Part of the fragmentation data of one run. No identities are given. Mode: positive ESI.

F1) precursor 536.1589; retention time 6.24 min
[113.0584,2],
[147.0640,8],
[149.0433,64],
[167.0538,12],
[221.0820,14],
[223.0615,13],
[225.0409,7],
[239.0916,5],
[281.0483,93],
[299.0587,100],
[326.9632,8],
[341.0147,17],
[344.9725,28],
[355.0669,3],
[359.0248,16],
[415.0327,48],
[503.0948,2]

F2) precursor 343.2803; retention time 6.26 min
[98.9837,8],
[105.0321,16],
[108.0737,6],
[138.9911,16],
[156.9370,6],
[176.0422,6],
[202.2177,7],
[240.2295,100],
[243.0971,7],
[265.9367,12],
[301.1809,34],
[320.8509,27],
[326.1241,6],
[338.3567,6]

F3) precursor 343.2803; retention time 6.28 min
[101.0982,16],
[119.1195,39],
[137.0331,4],
[142.9659,5],
[163.0343,4],
[199.0399,6],
[204.9663,6],
[222.0342,7],
[225.0729,5],
[231.0887,100],
[240.2258,91],
[243.1484,90],
[245.1967,5],
[255.2100,10],
[269.2567,10],
[280.1327,5],
[282.6993,30],
[285.3214,8],
[297.1870,4],
[299.3002,20],
[300.2007,7],
[301.2623,46],
[302.1603,8],
[307.2675,12],
[308.2101,5],
[325.2065,81],
[326.3041,21],
[343.2769,9]

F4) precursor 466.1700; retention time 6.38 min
[113.0585,31],
[131.0694,7],
[206.9946,4],
[212.9092,2],
[269.1446,3],
[337.0182,21],
[341.7309,3],
[388.2284,4],
[393.0818,100],
[403.7069,4],
[445.0561,3],
[449.1442,10],
[463.2410,3]

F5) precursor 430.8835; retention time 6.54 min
[208.8911,11],
[210.9032,6],
[318.8867,56],
[320.8844,100],
[412.9683,5]

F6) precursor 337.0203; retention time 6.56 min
[151.1223,5],
[163.0059,5],
[193.1621,5],
[194.1729,4],
[197.0957,6],
[203.1033,9],
[213.1038,4],
[215.2075,8],
[221.1466,16],
[227.0569,4],
[233.2304,6],
[253.1176,9],
[259.2224,8],
[261.3006,7],
[263.2776,5],
[265.1187,7],
[273.2567,11],
[275.1916,5],
[276.1651,8],
[277.1071,34],
[279.1226,28],
[281.2195,5],
[293.0090,7],
[295.8636,10],
[301.1251,11],
[318.1980,5],
[319.3083,100],
[320.1313,6]

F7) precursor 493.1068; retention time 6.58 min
[221.0581,17],
[247.9364,16],
[266.1640,11],
[291.1263,14],
[317.1584,12],
[327.1624,12],
[328.2144,20],
[347.9011,13],
[394.9454,13],
[399.2180,10],
[408.9460,15],
[416.1195,12],
[418.2521,12],
[430.4177,23],
[431.1343,15],
[433.2574,32],
[433.9550,20],
[435.1962,26],
[449.2086,24],
[452.1183,10],
[458.3765,28],
[461.2568,30],
[466.3807,16],
[469.7294,19],
[474.2533,15],
[475.1400,100],
[476.0457,59],
[484.8529,16]

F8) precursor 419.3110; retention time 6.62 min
[85.0908,7],
[127.1236,48],
[148.9773,16],
[166.9769,3],
[260.9734,3],
[275.0470,100],
[293.0307,52],
[297.1776,3],
[335.0211,2],
[358.9012,2],
[361.1294,4],
[374.1580,2],
[375.4477,4],
[401.2064,17],
[402.1996,12]

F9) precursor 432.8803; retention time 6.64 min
[209.0006,6],
[210.8753,13],
[318.9870,14],
[320.8577,100],
[322.8719,79],
[377.2204,3],
[387.2689,4],
[388.2974,3],
[415.1982,4]

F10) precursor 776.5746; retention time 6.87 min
[183.9986,3],
[255.0618,3],
[312.8483,2],
[340.3652,8],
[392.2611,4],
[420.2935,4],
[513.0997,6],
[551.2667,3],
[573.4243,3],
[591.6082,100],
[607.3298,2],
[616.9366,5],
[631.2716,4],
[660.8922,3],
[678.6632,10],
[691.4463,2],
[706.8521,3],
[718.8513,4],
[722.1998,4],
[726.2916,6],
[733.2008,3],
[740.4181,2],
[741.6851,4],
[744.4056,5],
[758.2457,24],
[759.4476,9],
[760.1167,3],
[770.0559,7]

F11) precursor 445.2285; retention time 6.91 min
[175.0465,3],
[257.0443,6],
[313.2833,3],
[315.2097,7],
[339.7783,2],
[341.0808,3],
[357.9948,2],
[362.8744,2],
[385.0420,5],
[385.8144,3],
[387.3149,6],
[388.9079,2],
[400.7543,3],
[427.1258,21],
[429.0034,100],
[436.7753,13]

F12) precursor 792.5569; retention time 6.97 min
[183.9652,5],
[247.1974,4],
[297.2019,6],
[395.0899,4],
[465.6517,7],
[488.9347,11],
[597.0569,4],
[605.6851,9],
[606.6589,5],
[607.7196,100],
[647.0008,10],
[648.7334,6],
[665.0880,12],
[705.5051,29],
[707.1648,17],
[707.9794,4],
[723.4642,6],
[729.2762,17],
[729.8882,6],
[733.0420,6],
[747.0927,7],
[757.1066,17],
[761.6155,5],
[765.4828,16],
[774.4716,11],
[775.4154,11],
[776.9684,4],
[780.4061,5]

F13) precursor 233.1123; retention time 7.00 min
[63.0390,4],
[111.1174,10],
[117.0790,4],
[122.9831,8],
[149.1387,8],
[151.1613,10],
[162.1628,5],
[163.1054,12],
[171.1606,5],
[173.1193,8],
[175.1714,10],
[177.1166,21],
[187.1871,8],
[189.0608,3],
[191.2275,9],
[192.1299,3],
[197.0562,3],
[205.2255,19],
[215.1625,100],
[215.9827,8]

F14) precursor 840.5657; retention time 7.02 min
[207.8498,2],
[454.2531,2],
[556.2295,4],
[578.9465,5],
[586.0475,2],
[633.6486,12],
[655.5839,100],
[663.5119,3],
[686.6687,2],
[742.7061,7],
[743.9792,3],
[753.5209,14],
[768.4984,2],
[777.8079,3],
[781.5897,4],
[796.0807,3],
[822.3110,8],
[831.9712,8]

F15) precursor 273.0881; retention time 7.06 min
[108.0656,8],
[127.1395,10],
[129.1228,10],
[130.0090,20],
[157.1943,26],
[167.1469,6],
[171.2046,17],
[172.9788,8],
[180.0981,16],
[190.0882,15],
[198.2062,26],
[199.2433,28],
[201.2195,37],
[212.1942,90],
[213.1709,28],
[214.0565,7],
[227.1196,57],
[228.1643,25],
[231.8562,14],
[237.1208,8],
[241.1078,19],
[245.1075,54],
[255.0506,100],
[256.0616,58]

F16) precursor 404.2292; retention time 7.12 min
[356.2082,23],
[357.2160,100],
[386.2181,34]

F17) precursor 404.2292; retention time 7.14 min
[317.2166,2],
[319.0515,3],
[344.0970,3],
[357.2013,100],
[358.2415,9],
[369.3606,3],
[372.2909,2],
[386.1993,41],
[387.3112,16]

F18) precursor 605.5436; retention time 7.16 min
[265.2450,14],
[266.2641,11],
[267.2802,16],
[406.1237,10],
[417.3099,10],
[423.0228,14],
[485.4866,16],
[487.2063,13],
[494.4539,10],
[508.3062,13],
[519.9692,13],
[520.7675,13],
[533.0150,11],
[542.1907,31],
[542.9134,14],
[545.2690,21],
[547.2598,46],
[549.1920,10],
[560.1254,15],
[565.6274,13],
[567.1335,11],
[569.3419,13],
[571.3220,20],
[573.2019,21],
[583.2423,11],
[587.1779,48],
[588.3306,100],
[605.5483,71]

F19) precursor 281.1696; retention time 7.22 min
[105.0451,9],
[121.0994,4],
[149.1356,4],
[161.0324,4],
[166.9817,4],
[169.1426,4],
[171.2111,3],
[177.0774,3],
[181.1994,3],
[182.1363,12],
[183.1374,5],
[184.1941,5],
[203.0459,4],
[207.0900,9],
[219.1396,3],
[221.0829,5],
[223.0586,18],
[231.1631,6],
[235.2207,23],
[237.0247,4],
[238.0924,2],
[239.1615,8],
[245.1938,25],
[246.0640,4],
[249.1019,4],
[253.2028,15],
[263.1806,100],
[264.1758,4]

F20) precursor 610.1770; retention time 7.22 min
[149.0431,17],
[167.0536,2],
[221.0816,31],
[239.0919,12],
[266.9956,6],
[281.0479,17],
[285.0062,27],
[299.0580,19],
[344.9744,4],
[355.0657,100],
[400.9799,11],
[415.0325,10],
[418.9909,6],
[489.0455,2]

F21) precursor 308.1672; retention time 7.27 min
[105.0326,13],
[115.9274,4],
[128.9514,6],
[152.1051,14],
[168.0741,11],
[172.9662,3],
[224.9759,15],
[229.9210,20],
[235.7413,3],
[238.0768,100],
[238.1526,6],
[247.0696,14],
[253.1866,4],
[264.1987,3],
[266.9864,15],
[267.9356,39],
[277.9307,10],
[290.1719,9],
[290.2094,6]

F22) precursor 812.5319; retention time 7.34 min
[207.9472,47],
[396.3827,3],
[421.2361,2],
[474.2381,3],
[528.3164,3],
[548.3154,2],
[558.0950,3],
[605.5961,53],
[606.3369,4],
[607.0443,3],
[627.5271,77],
[645.5723,6],
[670.1483,5],
[713.3527,3],
[714.6306,37],
[715.3518,9],
[725.4728,100],
[726.1500,3],
[727.6482,8],
[747.0120,3],
[770.9998,4],
[794.4088,9],
[795.3447,3]

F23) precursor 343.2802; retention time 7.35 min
[98.9833,24],
[105.0325,53],
[105.0682,9],
[124.9984,17],
[138.9908,25],
[143.0087,41],
[153.0532,8],
[164.9204,12],
[175.1099,32],
[178.8692,9],
[181.1318,13],
[184.8842,9],
[211.0063,7],
[227.9216,8],
[229.9191,17],
[240.2292,100],
[243.0971,9],
[265.1276,8],
[265.9389,17],
[279.9059,9],
[287.0646,18],
[303.1474,8],
[316.8549,12],
[320.8509,28],
[328.3213,6],
[331.9152,7]

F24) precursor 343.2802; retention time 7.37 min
[101.0582,4],
[118.9650,11],
[143.0606,3],
[199.0941,4],
[213.0251,3],
[225.0925,7],
[231.1845,28],
[243.0659,100],
[258.9685,3],
[265.1880,3],
[267.1039,3],
[283.1930,6],
[285.1788,6],
[287.1750,6],
[297.3279,2],
[298.2709,4],
[299.2341,11],
[302.0859,5],
[311.1598,6],
[325.2103,30],
[326.0832,7]

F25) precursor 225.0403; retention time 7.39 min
[55.0654,11],
[81.0747,12],
[95.0631,3],
[105.0953,15],
[109.0661,6],
[119.1531,3],
[125.1380,8],
[135.1022,3],
[137.1740,5],
[138.9892,5],
[140.9918,5],
[147.0740,10],
[153.0686,17],
[155.1977,4],
[161.1543,2],
[165.0962,2],
[179.1953,13],
[180.0181,2],
[183.0868,8],
[189.1350,35],
[206.1155,6],
[207.0814,100],
[207.9507,11],
[208.9553,71]

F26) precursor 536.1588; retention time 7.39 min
[147.0636,5],
[149.0430,67],
[167.0533,9],
[221.0817,16],
[223.0609,11],
[225.0392,4],
[239.0927,6],
[281.0478,98],
[283.0245,2],
[299.0582,100],
[326.9616,8],
[341.0137,12],
[344.9723,20],
[355.0670,4],
[359.0235,17],
[415.0322,54]

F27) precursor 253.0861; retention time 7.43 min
[105.1040,4],
[111.0762,3],
[125.1056,2],
[127.0225,3],
[133.1499,3],
[135.0746,3],
[137.1292,4],
[139.1793,3],
[151.0837,4],
[169.1240,5],
[175.0622,6],
[177.0360,9],
[179.1476,4],
[189.2053,5],
[193.0574,23],
[194.9811,25],
[197.1693,7],
[207.1956,8],
[210.9339,27],
[217.1066,27],
[221.0413,6],
[224.9752,2],
[235.1088,100],
[236.1729,5]

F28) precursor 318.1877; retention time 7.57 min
[113.1555,18],
[141.1580,5],
[191.0713,9],
[207.2421,6],
[208.9953,13],
[215.1387,2],
[225.1718,8],
[233.0030,7],
[256.1022,2],
[259.0056,5],
[261.2015,4],
[273.2330,3],
[274.1634,4],
[283.1688,3],
[289.9920,4],
[300.0215,48],
[301.0803,100],
[302.2279,2]

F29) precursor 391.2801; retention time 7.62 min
[71.0627,7],
[113.0734,31],
[148.9422,85],
[166.9460,17],
[260.9777,26],
[279.0838,100],
[373.3315,4]

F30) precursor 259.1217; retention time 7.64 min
[114.0724,4],
[129.0832,15],
[147.0960,46],
[157.0587,4],
[164.0148,5],
[168.0356,5],
[175.1769,4],
[195.1493,4],
[197.0443,10],
[199.0338,28],
[200.0700,5],
[201.0988,4],
[203.1010,60],
[204.0759,4],
[211.1779,6],
[213.2637,3],
[216.9777,16],
[218.0178,6],
[223.1241,13],
[223.9846,3],
[225.1090,4],
[227.0779,45],
[229.1402,5],
[231.2206,6],
[241.1780,100],
[242.0761,36],
[243.3014,8],
[251.1172,10]

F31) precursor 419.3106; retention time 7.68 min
[127.0953,48],
[148.9989,16],
[167.1116,3],
[265.3186,6],
[275.1192,100],
[293.1665,42],
[333.1243,3],
[359.1038,6],
[361.2410,6],
[392.3969,2],
[398.2494,2],
[401.1782,17],
[402.2617,14],
[410.8077,4]

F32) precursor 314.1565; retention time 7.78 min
[130.0971,8],
[155.0096,7],
[183.0986,13],
[187.0193,5],
[201.1750,9],
[202.8382,2],
[205.0632,9],
[206.1158,5],
[216.0983,10],
[218.0280,4],
[225.0551,75],
[226.0664,17],
[228.2792,10],
[242.2053,9],
[249.9034,7],
[251.0574,23],
[252.0280,30],
[254.0646,19],
[256.1414,5],
[268.3062,27],
[271.9914,9],
[273.0626,9],
[280.2955,14],
[284.2069,3],
[285.9830,11],
[297.1898,100],
[297.8125,5],
[305.6745,18]

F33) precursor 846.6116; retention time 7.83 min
[297.8564,3],
[376.1625,3],
[426.4823,2],
[475.4223,3],
[514.3997,2],
[532.6994,2],
[562.3257,2],
[564.3917,26],
[566.2689,3],
[582.4349,3],
[591.4362,2],
[603.6501,4],
[605.6406,4],
[639.6820,14],
[642.6851,4],
[661.7772,100],
[665.3289,3],
[679.0304,3],
[691.2786,5],
[745.9694,4],
[748.9271,7],
[759.5466,33],
[761.3236,4],
[762.1825,2],
[788.9620,2],
[815.6046,3],
[828.6063,21],
[840.8828,2]

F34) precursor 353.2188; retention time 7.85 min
[162.0445,100],
[244.0692,19],
[292.9601,3],
[294.0529,2],
[322.1556,3],
[335.1463,90],
[336.1762,5]

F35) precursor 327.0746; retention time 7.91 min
[105.0814,4],
[175.0155,10],
[207.1539,2],
[250.9363,100],
[253.2242,3],
[267.0773,4],
[268.1047,3],
[309.1339,17],
[318.2317,4]

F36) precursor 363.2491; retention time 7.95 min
[148.9905,18],
[247.0360,100],
[265.1266,22],
[303.0968,11],
[304.9924,2],
[307.1633,2],
[317.2236,3],
[319.0655,4],
[327.2505,3],
[345.2091,19],
[346.0794,5]

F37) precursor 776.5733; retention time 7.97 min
[183.9534,3],
[244.2029,2],
[441.2721,6],
[469.4649,3],
[572.0536,3],
[590.1539,4],
[591.6195,100],
[643.6135,3],
[647.3674,4],
[680.6481,5],
[691.0972,5],
[713.0134,3],
[714.8883,4],
[731.6825,4],
[741.6951,12],
[748.6228,4],
[758.6700,8],
[759.3837,5],
[764.6840,4],
[767.5343,7]

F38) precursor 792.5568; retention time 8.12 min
[399.0688,12],
[408.4752,6],
[517.2939,3],
[600.2728,4],
[604.9122,6],
[605.6892,7],
[606.6611,22],
[607.6387,100],
[648.8770,3],
[652.2091,3],
[672.4303,3],
[694.5635,8],
[700.2716,4],
[704.5520,3],
[705.5861,16],
[707.8490,6],
[717.9440,8],
[720.5789,4],
[729.9484,6],
[733.6343,3],
[735.0424,3],
[751.1562,9],
[760.5011,3],
[762.0696,6],
[763.6494,4],
[774.7607,18],
[775.7140,16],
[777.7522,9]

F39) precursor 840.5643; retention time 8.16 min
[208.0919,6],
[556.0952,2],
[558.3451,2],
[633.7220,10],
[655.6698,100],
[656.9080,4],
[673.5524,3],
[742.3972,9],
[753.6547,10],
[755.2434,6],
[797.1367,3],
[801.7773,2],
[822.2784,2],
[823.2036,7],
[831.8447,2]

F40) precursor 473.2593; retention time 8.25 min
[125.0579,9],
[186.1743,10],
[237.0919,9],
[267.0357,12],
[269.2379,10],
[293.2140,10],
[325.1823,7],
[353.2518,14],
[361.4413,8],
[386.9911,23],
[388.0990,42],
[388.9543,10],
[391.0250,11],
[392.8859,8],
[395.8954,22],
[413.1574,67],
[415.3691,27],
[427.4436,35],
[428.4312,21],
[429.0464,17],
[431.4056,13],
[432.7806,7],
[437.2062,16],
[441.2837,9],
[446.0128,8],
[455.2535,100],
[456.2508,33],
[464.3313,10]

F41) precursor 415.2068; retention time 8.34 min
[117.0695,3],
[119.0627,100],
[127.0051,6],
[133.0387,6],
[151.0925,3],
[247.1196,5],
[277.1503,7],
[279.1204,7],
[295.0983,32],
[297.2637,3],
[299.1019,3],
[397.2210,12]

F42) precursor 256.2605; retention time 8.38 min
[81.0228,3],
[134.9908,6],
[159.1907,10],
[182.2215,6],
[187.0724,8],
[193.1327,5],
[196.2198,4],
[197.0861,5],
[210.1356,2],
[212.2163,10],
[213.9163,8],
[214.9396,9],
[215.8863,12],
[220.2236,14],
[221.1700,21],
[224.2289,4],
[228.0642,7],
[238.2177,100],
[239.2031,63],
[240.0339,15]

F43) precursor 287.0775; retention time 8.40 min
[97.1183,2],
[140.0224,3],
[142.9881,4],
[152.0418,2],
[176.9785,100],
[178.0269,4],
[217.0610,3],
[227.0999,8],
[231.0571,6],
[241.2133,5],
[245.1504,2],
[251.0656,8],
[259.1740,12],
[269.1468,27],
[270.2032,8]

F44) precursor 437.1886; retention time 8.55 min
[98.9832,15],
[210.9467,1],
[212.9431,1],
[303.1175,3],
[303.1490,1],
[437.1880,100]

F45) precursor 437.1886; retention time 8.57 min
[186.1008,4],
[201.0949,3],
[208.9248,6],
[210.8909,17],
[237.1995,4],
[238.9668,3],
[249.2292,3],
[297.0511,7],
[322.9328,100],
[324.9266,98],
[325.8993,14],
[327.0038,10],
[339.9869,3],
[357.1180,4],
[360.9356,4],
[362.2859,5],
[365.0937,4],
[377.1077,20],
[379.1215,11],
[381.2114,7],
[391.3061,6],
[392.3960,15],
[393.9480,12],
[395.1064,4],
[401.1371,8],
[405.2523,4],
[419.0844,37],
[420.1809,17]

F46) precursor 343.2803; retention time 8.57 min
[105.0324,100],
[120.9807,4],
[138.9916,9],
[207.0303,5],
[229.9202,5],
[230.9664,8],
[239.0099,5],
[240.2293,31],
[265.9380,4],
[283.0610,9],
[303.1512,10],
[315.1739,3],
[316.8536,3],
[320.8511,11],
[320.9912,75],
[325.1610,4],
[330.8443,3],
[330.9855,6],
[343.2838,8]

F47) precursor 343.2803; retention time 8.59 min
[101.0710,7],
[105.1161,26],
[119.0636,24],
[181.0847,9],
[195.1060,12],
[205.0749,14],
[219.1005,6],
[221.2002,8],
[222.9771,64],
[230.1154,6],
[231.1760,48],
[239.1491,8],
[240.1933,100],
[240.9370,7],
[242.9720,38],
[247.1036,5],
[255.1729,7],
[269.1858,5],
[283.0589,16],
[287.2142,8],
[297.1819,9],
[299.0608,11],
[301.1906,9],
[303.0049,8],
[307.9727,5],
[316.8300,6],
[325.2169,93],
[326.2400,13]

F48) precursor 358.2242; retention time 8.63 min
[114.9215,40],
[116.1287,11],
[132.9951,24],
[204.2004,4],
[227.1347,14],
[228.1529,33],
[245.1964,31],
[246.1927,100],
[250.0565,8],
[272.9800,7],
[273.9093,6],
[288.1411,12],
[298.1818,26],
[300.2097,8],
[302.1590,5],
[312.1548,5],
[313.2049,7],
[313.8913,6],
[314.8039,5],
[316.1782,7],
[317.0490,22],
[322.2774,5],
[323.1945,11],
[330.3112,6],
[340.1628,45],
[341.2208,58],
[342.0395,48],
[349.3659,6]

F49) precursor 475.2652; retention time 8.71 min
[148.9957,11],
[217.1137,11],
[247.2552,11],
[282.0750,46],
[335.1268,20],
[338.9249,15],
[358.1740,14],
[359.2698,13],
[361.3419,16],
[376.4592,11],
[379.7510,11],
[384.9984,30],
[387.2784,11],
[390.0556,42],
[391.1751,13],
[393.2716,17],
[399.2956,25],
[415.3067,64],
[416.2396,14],
[417.2291,59],
[423.2565,24],
[431.3376,17],
[434.0528,13],
[447.6612,19],
[457.0930,100],
[457.7216,18],
[458.3990,35],
[465.8242,24]

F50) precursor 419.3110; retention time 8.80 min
[85.1029,6],
[127.0271,45],
[148.8966,11],
[166.9807,3],
[245.0429,3],
[275.0248,100],
[279.0675,2],
[292.2445,2],
[293.1111,52],
[301.1208,8],
[309.0183,4],
[325.2944,2],
[339.2224,3],
[345.3454,2],
[359.0013,8],
[359.7979,2],
[363.0969,2],
[374.9051,2],
[375.8390,2],
[383.3743,5],
[387.1596,2],
[391.8268,3],
[401.0582,19],
[402.1343,13]

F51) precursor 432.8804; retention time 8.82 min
[208.9502,9],
[210.9998,10],
[318.8829,15],
[320.8849,100],
[322.8486,67],
[414.2551,2],
[415.1879,5],
[416.2950,2]

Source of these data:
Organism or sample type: Homo sapiens
Acquired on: LTQ Orbitrap Velos
Method: lipidomics LC-MS/MS, positive mode, C18 column, LTQ Orbitrap Velos
Time: 24 h
Material: cultured lung cells, lipid extract
Strain: Calu-3
Treatment: pandemic H1N1 influenza virus (Cal04)
Extract: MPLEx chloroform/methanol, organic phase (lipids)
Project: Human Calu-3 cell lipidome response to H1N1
